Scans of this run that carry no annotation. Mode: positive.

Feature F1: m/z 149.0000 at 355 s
148.9998 (100), 122.0068 (10), 121.0031 (98), 111.0153 (12), 108.9990 (2), 107.9913 (1), 98.0086 (2), 94.0064 (2), 93.0030 (21), 79.9933 (3), 78.9851 (1), 66.0073 (8), 65.0043 (82)

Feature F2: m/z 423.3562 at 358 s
175.1264 (22), 173.1117 (22), 161.1107 (29), 159.0948 (23), 147.0939 (34), 135.0924 (34), 133.0758 (33), 123.0901 (27), 121.0743 (53), 119.0577 (28), 114.1007 (100), 109.0739 (51), 107.0567 (35), 95.0550 (38)

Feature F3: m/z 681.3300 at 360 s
681.3298 (57), 635.2854 (10), 621.3032 (10), 596.3278 (7), 595.3228 (37), 594.3181 (100), 593.3085 (13), 581.3049 (7), 580.3032 (20), 579.3008 (9), 576.2688 (7), 575.2682 (8), 565.2800 (10), 493.2571 (10)

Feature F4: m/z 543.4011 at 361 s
541.3518 (16), 525.3906 (19), 443.3060 (22), 442.2954 (25), 441.2928 (100), 413.3342 (8), 400.2869 (7), 358.2720 (16), 357.2679 (76), 273.1340 (15), 260.1234 (8), 234.1010 (15), 233.0994 (67), 109.0738 (9)

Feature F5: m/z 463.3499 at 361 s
463.3501 (100), 461.3356 (43), 461.2785 (1), 460.3495 (1), 445.3609 (1), 225.0310 (1), 198.0856 (1), 177.0696 (1), 165.0727 (1), 139.0493 (1), 123.0540 (1), 121.0752 (1), 109.0715 (1), 105.0411 (1)

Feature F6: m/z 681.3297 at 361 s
681.3303 (57), 635.2882 (14), 621.3033 (10), 596.3259 (8), 595.3226 (41), 594.3188 (100), 593.3100 (14), 580.3050 (10), 579.2930 (11), 575.2629 (10), 565.2789 (11), 521.2897 (11), 493.2565 (9), 311.2850 (7)

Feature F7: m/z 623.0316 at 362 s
623.0322 (100), 558.0152 (26), 541.0056 (8), 540.0042 (83), 477.9851 (30), 475.9903 (15), 457.9798 (5), 455.9824 (15), 415.9662 (11), 413.9716 (10), 393.9637 (16), 351.9510 (6), 331.9442 (8), 289.9309 (5)

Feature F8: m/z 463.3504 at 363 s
463.3503 (100), 461.3345 (34), 460.3819 (1), 417.3654 (1), 339.0441 (1), 299.0498 (1), 225.0265 (1), 177.0678 (1), 165.0701 (1), 149.0734 (1), 139.0510 (3), 123.0910 (1), 109.0735 (1), 107.0608 (1)

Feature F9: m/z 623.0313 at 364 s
623.0311 (100), 558.0148 (27), 541.0059 (9), 540.0040 (85), 477.9857 (32), 475.9903 (18), 457.9777 (5), 455.9829 (16), 415.9660 (11), 413.9706 (11), 393.9633 (18), 351.9510 (8), 331.9449 (10), 289.9314 (5)

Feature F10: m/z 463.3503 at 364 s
463.3497 (100), 461.3341 (34), 460.3217 (2), 445.3628 (1), 443.3317 (1), 417.3627 (1), 319.2885 (1), 179.0874 (1), 165.0698 (1), 161.1102 (1), 139.0508 (4), 137.0354 (2), 127.0504 (1), 109.0734 (1)

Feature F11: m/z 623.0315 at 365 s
623.0313 (100), 558.0146 (25), 541.0069 (8), 540.0035 (75), 477.9854 (29), 475.9894 (16), 457.9791 (5), 455.9833 (14), 415.9661 (10), 413.9699 (11), 393.9635 (16), 351.9508 (7), 331.9434 (8), 289.9306 (4)

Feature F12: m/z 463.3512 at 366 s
463.3503 (100), 461.3322 (26), 460.3394 (1), 445.3661 (2), 443.3252 (1), 352.2204 (1), 177.0700 (2), 167.0479 (1), 151.0517 (1), 149.0749 (1), 139.0508 (4), 137.0345 (2), 127.0512 (1), 107.0558 (1)

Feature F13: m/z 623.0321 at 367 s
623.0314 (100), 558.0147 (25), 541.0062 (8), 540.0040 (88), 477.9848 (30), 475.9903 (18), 457.9794 (5), 455.9822 (16), 415.9657 (9), 413.9706 (11), 393.9635 (18), 351.9505 (6), 331.9441 (9), 289.9309 (6)

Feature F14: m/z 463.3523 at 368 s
463.3504 (100), 461.3292 (29), 460.3787 (1), 460.3272 (1), 417.3650 (1), 401.3308 (2), 177.0678 (1), 173.0744 (1), 139.0503 (3), 137.0339 (2), 127.0140 (1), 121.0745 (2), 109.0739 (1), 81.0360 (1)

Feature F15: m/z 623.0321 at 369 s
623.0320 (100), 558.0148 (28), 541.0064 (9), 540.0042 (87), 477.9853 (33), 475.9898 (18), 457.9779 (5), 455.9839 (17), 415.9667 (11), 413.9715 (12), 393.9638 (18), 351.9502 (8), 331.9447 (10), 289.9305 (5)

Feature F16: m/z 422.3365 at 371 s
422.3356 (29), 312.2083 (3), 312.1841 (5), 311.2087 (26), 310.2056 (100), 294.2102 (3), 282.1392 (2), 217.1415 (6), 199.0759 (10), 198.0731 (55), 175.1279 (2), 173.1129 (3), 149.0005 (2), 114.1004 (12)

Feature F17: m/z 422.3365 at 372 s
422.3351 (30), 312.2083 (4), 312.1862 (4), 311.2082 (25), 310.2055 (100), 294.2091 (5), 217.1408 (13), 199.0765 (7), 198.0724 (56), 175.1277 (4), 173.1110 (6), 159.0939 (2), 114.1002 (15), 109.0724 (2)

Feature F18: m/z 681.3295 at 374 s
681.3288 (61), 636.2903 (14), 635.2864 (30), 622.3154 (5), 607.2904 (5), 595.2812 (11), 594.2784 (44), 593.2748 (100), 575.2637 (6), 550.2876 (14), 549.2841 (35), 504.2430 (7), 503.2417 (18), 359.0186 (5)

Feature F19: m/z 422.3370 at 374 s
422.3363 (27), 312.1875 (4), 311.2097 (24), 310.2055 (100), 294.2076 (3), 217.1412 (12), 199.0763 (8), 198.0723 (49), 175.1280 (3), 173.1118 (6), 157.0789 (2), 148.9994 (6), 121.0757 (3), 114.1005 (15)

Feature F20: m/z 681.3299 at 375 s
681.3279 (59), 679.3488 (7), 636.2878 (10), 635.2871 (19), 633.3100 (7), 595.2811 (7), 594.2789 (43), 593.2750 (100), 559.2701 (10), 550.2870 (12), 549.2840 (29), 503.2405 (17), 359.0195 (7), 355.0597 (8)

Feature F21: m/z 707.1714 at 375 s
707.1701 (100), 431.0830 (5), 361.0167 (6), 359.0213 (6), 358.0594 (5), 357.0598 (17), 356.0636 (9), 355.0606 (12), 301.0488 (7), 300.0497 (5), 299.0515 (8), 284.9972 (5), 225.0395 (5), 223.0470 (7)

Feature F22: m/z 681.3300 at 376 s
681.3301 (51), 679.3477 (12), 636.2897 (10), 635.2870 (23), 633.3077 (14), 595.2800 (9), 594.2777 (42), 593.2756 (100), 560.2729 (10), 559.2695 (19), 550.2861 (11), 549.2843 (31), 504.2440 (6), 503.2404 (17)

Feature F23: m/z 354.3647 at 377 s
354.3645 (100), 352.1957 (1), 312.3145 (1), 286.2922 (1), 285.2859 (5), 284.2828 (32), 172.1492 (1), 158.1321 (2), 144.1131 (1), 116.0807 (1), 102.0638 (1), 97.0717 (1), 88.0449 (2), 71.0522 (1)

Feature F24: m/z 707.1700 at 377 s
707.1700 (100), 431.0797 (4), 361.0191 (8), 360.0235 (5), 359.0218 (5), 358.0612 (5), 357.0587 (19), 356.0618 (11), 355.0616 (14), 301.0479 (7), 299.0508 (11), 284.9968 (5), 225.0428 (5), 223.0464 (9)

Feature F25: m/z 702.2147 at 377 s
429.0823 (23), 371.0926 (24), 360.0219 (16), 359.0203 (45), 357.0591 (23), 356.0615 (37), 355.0612 (100), 341.0082 (14), 300.0515 (14), 299.0501 (49), 284.9971 (31), 281.0378 (13), 225.0263 (19), 223.0473 (37)

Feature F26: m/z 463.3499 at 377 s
463.3499 (69), 461.3358 (21), 420.3202 (3), 309.1931 (15), 308.1904 (100), 299.0500 (2), 238.1004 (1), 237.0986 (5), 225.0287 (1), 221.0264 (1)

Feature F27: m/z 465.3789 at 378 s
463.3498 (63), 462.3398 (3), 421.3247 (1), 420.3199 (2), 310.1954 (3), 309.1932 (26), 308.1902 (100), 238.1037 (1), 237.0993 (7), 236.0909 (1), 225.0271 (2)

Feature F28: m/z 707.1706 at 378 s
707.1696 (100), 705.4828 (7), 373.0880 (6), 361.0194 (9), 359.0217 (6), 357.0593 (21), 356.0617 (12), 355.0597 (14), 301.0489 (8), 300.0520 (7), 299.0499 (13), 284.9986 (8), 225.0437 (7), 223.0465 (12)

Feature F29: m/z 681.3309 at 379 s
681.3305 (48), 679.3495 (56), 635.3046 (10), 634.3118 (26), 633.3068 (69), 594.2783 (33), 593.2764 (73), 587.2637 (20), 577.2782 (10), 560.2712 (40), 559.2688 (100), 550.2882 (10), 549.2834 (31), 503.2398 (14)

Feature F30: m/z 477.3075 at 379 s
477.3087 (99), 475.3520 (46), 475.3046 (7), 474.3954 (6), 474.3516 (6), 355.1582 (6), 338.1478 (18), 337.1436 (100), 196.9789 (53), 177.0689 (6), 159.0939 (7), 123.0908 (6), 107.0561 (8), 105.0413 (6)

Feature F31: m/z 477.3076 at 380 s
477.3102 (85), 475.3529 (53), 474.3674 (8), 474.3256 (5), 355.1518 (5), 338.1492 (19), 337.1439 (100), 214.9916 (8), 198.0934 (6), 196.9791 (35), 171.0962 (4), 123.0902 (8), 100.0450 (5), 95.0556 (5)

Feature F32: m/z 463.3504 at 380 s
463.3508 (100), 461.3351 (23), 460.3763 (1), 421.3272 (1), 420.3190 (6), 353.2495 (3), 309.1942 (14), 308.1901 (96), 237.0999 (5), 196.0553 (1), 168.0591 (2), 105.0415 (2), 95.0568 (1), 72.0103 (1)

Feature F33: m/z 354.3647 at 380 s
354.3641 (100), 352.1962 (1), 312.3150 (1), 285.2868 (5), 284.2827 (34), 186.1690 (1), 172.1495 (1), 158.1313 (2), 144.1161 (1), 130.0981 (1), 116.0794 (1), 102.0623 (2), 88.0444 (2)

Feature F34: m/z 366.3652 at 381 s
366.3649 (24), 286.2889 (2), 285.2860 (18), 284.2825 (100), 199.9472 (3), 165.9565 (1), 116.0796 (1), 109.0364 (2), 102.0620 (2), 97.0714 (1), 97.0353 (2), 88.0452 (3), 83.0541 (1)

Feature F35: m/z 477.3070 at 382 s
477.3064 (99), 475.3524 (40), 474.3868 (5), 394.3579 (5), 355.1650 (4), 338.1488 (16), 337.1439 (100), 198.0958 (8), 196.9791 (54), 191.0902 (4), 124.0480 (4), 121.0382 (4), 119.0591 (6), 109.0748 (5)

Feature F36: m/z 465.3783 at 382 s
465.3736 (40), 463.3503 (100), 462.3383 (4), 421.3242 (4), 420.3203 (13), 354.2525 (3), 353.2496 (7), 309.1937 (17), 308.1906 (69), 241.1177 (2), 237.0993 (4), 196.0570 (3), 105.0416 (2), 72.0103 (3)

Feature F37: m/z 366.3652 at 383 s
366.3647 (22), 286.2892 (2), 285.2855 (18), 284.2823 (100), 199.9465 (3), 166.9649 (1), 165.9553 (1), 116.0803 (1), 109.0369 (6), 102.0624 (3), 97.0719 (3), 97.0348 (4), 88.0442 (2)

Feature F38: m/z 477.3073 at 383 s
477.3065 (100), 475.3498 (45), 475.2856 (5), 459.3264 (4), 338.1488 (17), 337.1452 (82), 214.9883 (6), 198.0953 (11), 196.9791 (41), 149.1100 (4), 124.0491 (4), 123.0885 (5), 109.0730 (8), 100.0459 (6)

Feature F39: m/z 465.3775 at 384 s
465.3708 (41), 463.3501 (100), 462.3364 (5), 421.3254 (4), 420.3186 (10), 354.2538 (1), 353.2488 (5), 322.2430 (2), 309.1943 (4), 308.1907 (17), 250.1440 (1), 168.0600 (2), 105.0416 (3), 72.0106 (2)

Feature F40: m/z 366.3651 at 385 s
366.3649 (23), 286.2910 (2), 285.2862 (18), 284.2822 (100), 199.9478 (2), 116.0806 (1), 109.0363 (3), 102.0621 (2), 97.0713 (2), 97.0347 (3), 88.0444 (3), 83.0543 (2)

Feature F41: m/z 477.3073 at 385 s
477.3087 (100), 475.3488 (73), 474.3895 (7), 474.3677 (6), 434.3044 (8), 338.1479 (15), 337.1436 (88), 198.0930 (13), 196.9774 (33), 179.0843 (5), 133.0741 (4), 124.0510 (8), 121.0746 (5), 81.0389 (5)

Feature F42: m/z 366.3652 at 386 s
366.3655 (21), 286.2881 (2), 285.2852 (18), 284.2826 (100), 199.9475 (1), 116.0791 (1), 109.0369 (2), 102.0626 (2), 97.0718 (1), 97.0353 (3), 88.0448 (2)

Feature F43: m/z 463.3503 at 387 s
463.3504 (100), 461.3363 (28), 460.3706 (2), 421.3222 (2), 420.3208 (9), 353.2488 (6), 322.2422 (2), 309.1943 (2), 308.1916 (9), 250.1422 (2), 241.1145 (2), 168.0584 (2), 105.0406 (4), 72.0109 (2)

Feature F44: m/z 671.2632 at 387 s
671.2647 (20), 669.4733 (20), 655.2543 (30), 654.2545 (40), 653.2521 (100), 621.2267 (26), 595.2269 (18), 594.2361 (33), 593.2321 (74), 574.3009 (21), 311.2832 (44), 283.2515 (41), 207.0820 (25), 177.0674 (20)

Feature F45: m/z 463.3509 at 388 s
463.3505 (100), 461.3344 (27), 460.3793 (2), 420.3202 (2), 308.1874 (3), 233.0979 (1), 223.0466 (1), 187.0957 (1), 177.0709 (2), 165.0706 (2), 145.0787 (1), 137.0356 (1), 109.0727 (1), 95.0562 (1)

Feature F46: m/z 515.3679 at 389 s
515.3658 (14), 513.3554 (32), 512.4014 (8), 477.3054 (21), 476.3531 (21), 475.3509 (52), 416.3148 (9), 415.3131 (43), 363.1628 (11), 337.1453 (18), 236.0739 (19), 196.9793 (9), 175.9988 (7), 174.9950 (100)

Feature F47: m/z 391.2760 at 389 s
391.2757 (35), 389.3516 (3), 389.2921 (4), 389.2272 (3), 336.2589 (5), 335.2501 (12), 334.2415 (13), 167.0116 (6), 150.0017 (8), 148.9997 (100), 147.0925 (4), 146.0725 (7), 121.0741 (4), 107.0582 (4)

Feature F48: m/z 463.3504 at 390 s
463.3499 (100), 461.3351 (28), 460.3520 (1), 308.1952 (1), 299.0484 (1), 223.0487 (1), 165.0683 (2), 149.1079 (1), 137.0349 (1), 133.0764 (2), 121.0743 (2), 119.0576 (1), 109.0732 (1), 81.0378 (1)

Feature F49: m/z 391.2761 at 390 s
391.2744 (28), 389.2971 (5), 389.2626 (5), 336.2617 (3), 335.2471 (6), 334.2433 (11), 225.0278 (5), 185.1129 (4), 150.0032 (7), 149.0005 (100), 146.0733 (8), 134.0725 (5), 123.0541 (3), 81.0379 (5)

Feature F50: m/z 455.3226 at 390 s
453.3509 (100), 452.3601 (2), 452.3309 (2), 452.2872 (3), 193.0066 (8), 175.9985 (6), 174.9945 (87), 159.0934 (2), 149.1091 (2), 137.1068 (3), 123.0918 (3), 109.0731 (2), 105.0413 (2), 95.0554 (2)

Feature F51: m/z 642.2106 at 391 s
371.0932 (17), 359.0182 (22), 357.0595 (19), 356.0613 (34), 355.0606 (100), 300.0502 (12), 299.0502 (45), 284.9980 (32), 283.2515 (16), 281.0377 (14), 266.9859 (11), 238.0660 (18), 237.0630 (77), 223.0468 (25)

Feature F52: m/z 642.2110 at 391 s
371.0936 (14), 360.0214 (11), 359.0191 (28), 357.0597 (15), 356.0619 (39), 355.0603 (100), 300.0515 (12), 299.0493 (44), 284.9974 (37), 281.0389 (14), 238.0645 (17), 237.0640 (74), 225.0250 (14), 223.0473 (23)

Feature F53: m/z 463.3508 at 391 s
463.3495 (100), 461.3371 (30), 461.2663 (2), 460.3848 (3), 460.3504 (3), 423.3286 (2), 332.2240 (2), 167.9718 (2), 163.1264 (2), 133.0761 (1), 111.0886 (2), 109.0721 (2), 109.0358 (1), 81.0400 (2)

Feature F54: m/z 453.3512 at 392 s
453.3489 (100), 451.3624 (4), 451.2952 (2), 451.2318 (2), 450.3094 (2), 340.1635 (2), 193.0060 (2), 174.9945 (42), 158.0585 (2), 149.1092 (2), 147.0931 (2), 109.0746 (3), 107.0562 (2), 105.0430 (2)

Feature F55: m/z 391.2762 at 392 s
391.2733 (30), 389.3495 (3), 389.3011 (6), 389.2338 (4), 388.2899 (3), 335.2484 (7), 334.2447 (13), 268.1718 (4), 159.0920 (3), 150.0039 (11), 149.0003 (100), 146.0738 (8), 135.0920 (5), 134.0710 (7)

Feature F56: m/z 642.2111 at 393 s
371.0916 (14), 359.0192 (26), 357.0589 (20), 356.0615 (35), 355.0613 (100), 300.0500 (17), 299.0507 (49), 285.9985 (13), 284.9970 (40), 281.0381 (13), 238.0654 (20), 237.0638 (88), 225.0266 (16), 223.0464 (25)

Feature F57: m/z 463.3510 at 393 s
463.3513 (100), 461.3356 (49), 461.2516 (2), 460.3460 (4), 444.3566 (2), 430.1705 (2), 419.3318 (2), 348.2215 (3), 332.2345 (2), 225.0306 (3), 215.1239 (2), 199.1301 (2), 109.0732 (2), 95.0553 (2)

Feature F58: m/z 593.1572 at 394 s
591.4290 (11), 357.0593 (19), 356.0620 (42), 355.0613 (100), 299.0500 (42), 284.9973 (50), 281.0388 (13), 266.9870 (12), 239.0796 (37), 221.0673 (14), 210.1315 (47), 167.0338 (13), 149.0214 (13), 73.0133 (10)

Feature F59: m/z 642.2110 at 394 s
371.0931 (13), 359.0201 (30), 357.0586 (26), 356.0620 (35), 355.0609 (100), 300.0510 (15), 299.0498 (51), 284.9978 (42), 281.0379 (14), 239.0736 (10), 238.0635 (20), 237.0634 (98), 225.0267 (18), 223.0470 (24)

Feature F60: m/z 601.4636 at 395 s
601.4644 (100), 599.4501 (12), 599.4017 (4), 599.3295 (1), 598.4383 (2), 499.3667 (1), 365.1502 (1), 326.1092 (1), 245.1003 (1), 225.1524 (1), 224.1492 (4), 211.1350 (1), 181.0985 (1), 177.0687 (2)

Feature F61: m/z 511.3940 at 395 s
511.3942 (100), 509.3885 (2), 509.3524 (2), 509.3074 (1), 508.3733 (2), 508.3361 (1), 475.3474 (2), 425.3419 (1), 221.0987 (1), 174.9960 (2), 137.0321 (1), 135.0919 (1), 123.0167 (1), 109.0730 (1)

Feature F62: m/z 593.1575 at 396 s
357.0594 (19), 356.0621 (34), 355.0614 (100), 299.0503 (58), 284.9976 (83), 281.0381 (17), 266.9838 (21), 239.0784 (45), 224.1480 (17), 221.0683 (18), 210.1313 (69), 167.0341 (18), 149.0212 (22), 73.0131 (15)

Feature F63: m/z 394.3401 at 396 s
394.3400 (100), 392.3245 (1), 324.2541 (1), 323.2504 (3), 322.2426 (2), 149.0000 (1), 135.0744 (2), 134.0715 (15)

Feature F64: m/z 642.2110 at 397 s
371.0928 (15), 359.0197 (26), 357.0583 (17), 356.0617 (31), 355.0614 (100), 300.0509 (16), 299.0503 (44), 284.9961 (40), 283.2498 (11), 281.0381 (15), 238.0644 (17), 237.0635 (76), 225.0263 (15), 223.0466 (21)

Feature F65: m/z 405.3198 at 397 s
405.3201 (100), 403.2867 (1), 402.3674 (1), 336.2364 (2), 335.2353 (11), 334.2308 (51), 333.2246 (4), 319.2061 (3), 264.1439 (2), 263.1408 (12), 185.1115 (1), 125.0335 (2), 109.0732 (1), 95.0546 (2)

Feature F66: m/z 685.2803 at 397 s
685.2781 (21), 683.4514 (6), 670.2689 (10), 669.2668 (44), 668.2701 (49), 667.2687 (100), 623.2258 (15), 622.2307 (15), 621.2261 (34), 596.2347 (11), 595.2326 (32), 594.2363 (37), 593.2316 (82), 311.2837 (5)

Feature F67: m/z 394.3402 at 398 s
394.3401 (100), 324.2540 (1), 323.2499 (3), 322.2429 (3), 135.0747 (2), 134.0715 (15)

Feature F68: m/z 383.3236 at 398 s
383.3229 (45), 271.1919 (8), 213.1457 (5), 161.1107 (5), 159.0946 (6), 123.0545 (10), 121.0746 (6), 121.0382 (6), 111.0888 (22), 110.0414 (6), 109.0367 (100), 97.0350 (84), 81.0376 (6), 69.0358 (21)

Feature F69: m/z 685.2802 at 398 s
685.2797 (17), 683.4888 (10), 670.2727 (10), 669.2681 (38), 668.2725 (44), 667.2698 (100), 623.2234 (13), 622.2278 (14), 621.2296 (28), 595.2308 (33), 594.2311 (27), 593.2309 (73), 311.2837 (9), 219.1584 (9)

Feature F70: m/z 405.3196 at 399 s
405.3200 (100), 403.3200 (2), 402.3647 (2), 335.2344 (13), 334.2306 (46), 333.2236 (5), 319.2039 (2), 264.1422 (3), 263.1402 (12), 147.0948 (2), 133.0762 (1), 123.0923 (2), 109.0715 (2), 107.0555 (2)

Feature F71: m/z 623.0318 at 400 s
623.0316 (100), 558.0153 (27), 541.0079 (8), 540.0042 (84), 477.9855 (32), 475.9902 (17), 457.9785 (5), 455.9824 (16), 415.9663 (10), 413.9712 (11), 393.9641 (18), 351.9499 (7), 331.9434 (9), 289.9319 (5)

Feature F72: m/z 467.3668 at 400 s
467.3665 (100), 465.3653 (27), 465.3176 (2), 464.3514 (9), 427.3549 (1), 232.1225 (2), 231.1221 (5), 219.1152 (1), 218.1098 (2), 217.1045 (3), 203.1260 (2), 191.0910 (1), 174.9943 (14), 109.0724 (1)

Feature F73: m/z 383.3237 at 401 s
383.3228 (42), 271.1923 (8), 253.1793 (5), 147.0934 (4), 145.0775 (4), 133.0757 (4), 123.0541 (11), 111.0891 (25), 110.0403 (8), 109.0367 (100), 97.0351 (69), 95.0559 (4), 81.0378 (6), 69.0358 (20)

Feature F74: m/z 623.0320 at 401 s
623.0306 (100), 558.0152 (29), 541.0068 (9), 540.0045 (88), 477.9846 (34), 475.9893 (19), 457.9774 (6), 455.9820 (18), 415.9669 (12), 413.9691 (11), 393.9637 (20), 351.9515 (8), 331.9436 (11), 289.9304 (6)

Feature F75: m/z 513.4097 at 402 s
513.4102 (100), 511.3932 (18), 511.3346 (2), 483.3610 (1), 476.3530 (2), 475.3496 (4), 470.3342 (1), 469.3276 (1), 251.0324 (1), 237.0927 (4), 236.0727 (2), 194.1031 (1), 193.1014 (24), 109.0717 (1)

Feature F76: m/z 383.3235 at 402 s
383.3234 (35), 271.1915 (6), 255.1973 (4), 147.0928 (4), 133.0759 (4), 123.0544 (10), 111.0892 (23), 110.0400 (6), 109.0366 (100), 98.0388 (4), 97.0351 (68), 95.0555 (5), 81.0374 (8), 69.0359 (23)

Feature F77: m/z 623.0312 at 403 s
623.0316 (100), 558.0142 (27), 541.0071 (9), 540.0034 (79), 477.9849 (31), 475.9891 (15), 457.9780 (5), 455.9833 (15), 415.9666 (10), 413.9711 (10), 393.9630 (18), 351.9513 (6), 331.9445 (8), 289.9313 (5)

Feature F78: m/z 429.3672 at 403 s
429.3650 (14), 233.1379 (8), 219.1215 (9), 205.1036 (15), 191.0877 (18), 187.0915 (5), 177.0707 (17), 175.0906 (6), 166.0730 (12), 165.0692 (100), 163.0900 (17), 149.0724 (12), 137.0720 (5), 121.0743 (4)

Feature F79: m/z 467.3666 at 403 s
467.3661 (100), 465.3646 (14), 464.3561 (5), 232.1240 (3), 231.1215 (7), 218.1074 (3), 217.1057 (7), 216.0970 (2), 203.1254 (3), 203.0877 (3), 189.1059 (3), 177.0716 (4), 174.9945 (3), 109.0730 (2)

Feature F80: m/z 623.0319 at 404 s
623.0314 (100), 558.0151 (28), 541.0052 (10), 540.0046 (88), 519.3627 (6), 477.9859 (34), 475.9898 (22), 457.9782 (5), 455.9826 (17), 415.9669 (13), 413.9701 (13), 393.9636 (22), 351.9508 (8), 331.9442 (11)

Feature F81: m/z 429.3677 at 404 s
429.3673 (15), 233.1376 (4), 219.1210 (9), 205.1045 (18), 201.1085 (4), 191.0874 (16), 177.1065 (4), 177.0702 (18), 175.0904 (6), 166.0730 (11), 165.0695 (100), 163.0900 (17), 149.0726 (11), 137.0709 (6)

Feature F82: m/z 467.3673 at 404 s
467.3669 (100), 465.3664 (10), 464.3517 (5), 439.3339 (2), 427.3493 (2), 232.1248 (4), 231.1214 (8), 218.1088 (4), 217.1051 (9), 216.0971 (3), 203.1248 (3), 203.0879 (3), 202.0839 (2), 189.1086 (3)

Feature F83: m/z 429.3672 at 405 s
429.3673 (12), 219.1204 (9), 205.1043 (15), 201.1087 (4), 191.0877 (17), 177.1070 (4), 177.0699 (19), 175.0910 (6), 166.0728 (13), 165.0693 (100), 163.0899 (18), 149.0732 (14), 137.0714 (6), 135.0551 (4)

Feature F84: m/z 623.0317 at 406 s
623.0322 (100), 558.0155 (27), 541.0063 (10), 540.0042 (86), 519.3640 (13), 477.9856 (33), 475.9906 (20), 455.9826 (17), 415.9662 (12), 413.9704 (12), 393.9640 (17), 351.9512 (8), 331.9448 (10), 289.9297 (5)

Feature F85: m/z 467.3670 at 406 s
467.3666 (100), 465.3641 (4), 464.3569 (1), 440.3396 (1), 439.3359 (2), 339.3395 (1), 257.2512 (1), 256.2514 (1), 232.1268 (2), 231.1227 (3), 218.1092 (1), 217.1060 (2), 203.0892 (1), 189.1087 (1)

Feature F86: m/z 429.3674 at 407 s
429.3663 (12), 233.1378 (4), 219.1214 (8), 205.1042 (15), 191.0870 (15), 177.1068 (4), 177.0708 (17), 175.0907 (6), 166.0728 (12), 165.0694 (100), 163.0900 (19), 149.0723 (13), 137.0720 (5), 121.0737 (5)

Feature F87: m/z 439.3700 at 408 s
439.3707 (100), 437.3683 (4), 437.2725 (2), 397.3411 (2), 383.3235 (3), 137.1058 (2), 123.0908 (3), 121.0753 (2), 114.1002 (4), 109.0373 (2), 101.0862 (2), 100.0826 (14), 97.0343 (2), 95.0564 (2)

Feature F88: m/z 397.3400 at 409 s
397.3396 (30), 395.3428 (56), 394.3405 (41), 159.0943 (8), 147.0933 (9), 145.0777 (8), 135.0913 (8), 134.0721 (19), 123.0543 (18), 110.0402 (8), 109.0728 (9), 109.0366 (100), 97.0352 (63), 95.0554 (11)

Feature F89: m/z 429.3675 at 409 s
429.3660 (13), 219.1209 (10), 205.1042 (16), 203.1094 (8), 191.0873 (17), 177.0703 (17), 175.0912 (6), 166.0727 (12), 165.0693 (100), 163.0899 (18), 149.0729 (15), 139.0878 (11), 137.0712 (6), 121.0743 (6)

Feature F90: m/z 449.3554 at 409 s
449.3554 (100), 447.3559 (12), 447.2981 (1), 446.3368 (6), 432.3565 (1), 337.2253 (7), 177.0667 (1), 149.0001 (12), 133.0768 (2), 121.0744 (2), 109.0737 (2), 93.0401 (1), 85.0704 (2), 81.0375 (2)

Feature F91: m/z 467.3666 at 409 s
467.3660 (100), 465.3672 (5), 464.3531 (2), 440.3412 (1), 439.3339 (3), 356.1579 (2), 339.3387 (1), 257.2528 (1), 256.2488 (1), 231.1240 (1), 217.1036 (1), 176.0280 (1), 135.0930 (1), 109.0740 (1)

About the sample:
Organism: Lyngbya sp.
Acquired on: impact HD
Shrimp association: shrimp
Extract: dichloromethane-methanol (2:1)
Material: cyanobacterial biomass
Setting: Papua New Guinea
Latitude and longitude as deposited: 10.26 S, 150.77 E
Project: Moorena bouillonii extracts
Repository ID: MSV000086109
